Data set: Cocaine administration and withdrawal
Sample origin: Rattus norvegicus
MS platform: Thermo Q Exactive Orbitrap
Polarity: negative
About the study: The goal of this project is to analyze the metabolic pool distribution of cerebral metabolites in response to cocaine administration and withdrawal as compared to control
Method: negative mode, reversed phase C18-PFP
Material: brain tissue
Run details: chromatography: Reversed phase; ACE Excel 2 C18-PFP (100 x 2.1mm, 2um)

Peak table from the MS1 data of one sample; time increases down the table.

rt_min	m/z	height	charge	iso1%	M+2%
1.60	753.1	8.3e3	1	38	-
1.60	656.0	5.9e3	1	35	-
1.60	372.2	1.7e4	1	24	-
1.60	935.1	7.2e3	-	-	-
1.61	694.9	3.2e4	1	35	-
1.61	435.1	1.2e4	-	-	-
1.61	663.0	1.2e4	-	-	-
1.61	977.1	1.0e4	-	-	-
1.61	243.1	8.2e3	-	-	-
1.61	945.9	8.1e3	-	-	-
1.61	288.2	6.0e3	-	-	-
1.62	259.2	3.0e4	1	11	8
1.62	977.8	2.8e4	1	58	-
1.62	316.2	2.5e4	-	-	-
1.62	824.8	1.5e4	1	30	-
1.62	896.0	1.5e4	1	46	-
1.62	847.4	1.3e4	-	-	-
1.62	126.0	8.2e3	-	-	-
1.62	169.2	7.3e3	-	-	-
1.62	222.1	6.7e3	-	-	-
1.62	882.0	6.4e3	1	50	-
1.62	870.1	6.1e3	-	-	-
1.62	453.2	6.0e3	-	-	-
1.63	769.0	1.7e4	-	-	-
1.63	330.1	1.6e4	-	-	-
1.63	881.8	9.0e3	1	36	-
1.64	383.2	1.6e4	-	-	-
1.64	134.0	1.3e4	-	-	-
1.64	341.1	7.4e3	1	27	-
1.64	228.1	6.7e3	-	-	-
1.64	251.1	1.6e4	1	12	-
1.64	393.1	1.2e4	-	-	-
1.64	256.2	7.0e3	-	-	-
1.64	217.1	6.7e3	-	-	-
1.65	245.0	1.3e4	-	-	-
1.65	419.2	1.2e4	-	-	-
1.65	454.2	1.1e4	-	-	-
1.65	325.2	8.5e3	-	-	-
1.65	445.2	5.7e3	1	36	-
1.66	158.1	2.3e4	1	15	-
1.66	590.1	1.5e4	1	38	-
1.66	436.2	1.3e4	-	-	-
1.66	255.2	1.2e4	-	-	-
1.66	452.2	8.9e3	-	-	-
1.66	542.2	5.9e3	-	-	-
1.67	619.0	2.6e4	1	38	17
1.67	442.1	1.5e4	1	26	-
1.67	137.0	1.2e4	-	-	-
1.67	689.0	9.9e3	1	37	18
1.67	316.1	2.3e4	1	29	-
1.67	619.2	2.2e4	1	43	20
1.67	164.0	1.9e4	-	-	-
1.67	549.1	1.3e4	-	-	-
1.67	429.2	6.6e3	-	-	-
1.68	192.1	3.4e4	1	19	-
1.68	157.1	3.3e4	-	-	-
1.68	437.2	1.3e4	1	35	14
1.68	434.2	9.5e3	-	-	-
1.68	262.2	6.4e3	-	-	-
1.68	464.1	6.2e3	-	-	-
1.69	475.2	2.0e4	1	25	-
1.69	544.1	1.4e4	-	-	-
1.69	175.1	8.9e3	-	-	-
1.69	745.2	6.7e3	-	-	-
1.69	600.3	6.3e3	-	-	-
1.70	635.3	1.3e4	1	46	-
1.70	269.1	8.8e3	-	-	-
1.70	266.2	7.3e3	-	-	-
1.70	520.1	6.9e3	-	-	-
1.70	461.0	5.8e3	-	-	-
1.71	250.1	3.1e4	-	-	-
1.71	259.1	3.1e4	1	13	-
1.71	400.2	2.4e4	-	-	-
1.71	227.1	2.4e4	1	22	27
1.71	395.2	7.3e3	-	-	-
1.71	384.2	7.1e3	-	-	-
1.71	160.1	2.1e4	-	-	-
1.71	467.1	9.4e3	1	43	-
1.71	412.1	6.4e3	-	-	-
1.71	365.2	6.1e3	-	-	-
1.71	521.1	5.6e3	1	36	-
1.72	738.9	1.3e4	1	55	-
1.72	684.0	1.2e4	1	42	-
1.72	553.0	1.0e4	-	-	-
1.72	761.3	8.7e3	1	38	-
1.72	554.0	6.9e3	-	-	-
1.72	608.0	5.9e3	-	-	-
1.73	495.9	2.5e4	1	33	13
1.73	194.1	1.4e4	-	-	-
1.73	263.1	8.4e3	-	-	-
1.73	331.1	7.8e3	-	-	-
1.73	244.1	5.7e3	-	-	-
1.73	477.1	5.7e3	-	-	-
1.74	257.1	3.6e4	-	-	-
1.74	258.2	2.7e4	-	-	-
1.74	256.2	1.9e4	-	-	-
1.74	125.0	1.2e4	-	-	-
1.74	281.2	1.2e4	-	-	-
1.74	401.2	9.0e3	-	-	-
1.74	388.2	8.7e3	-	-	-
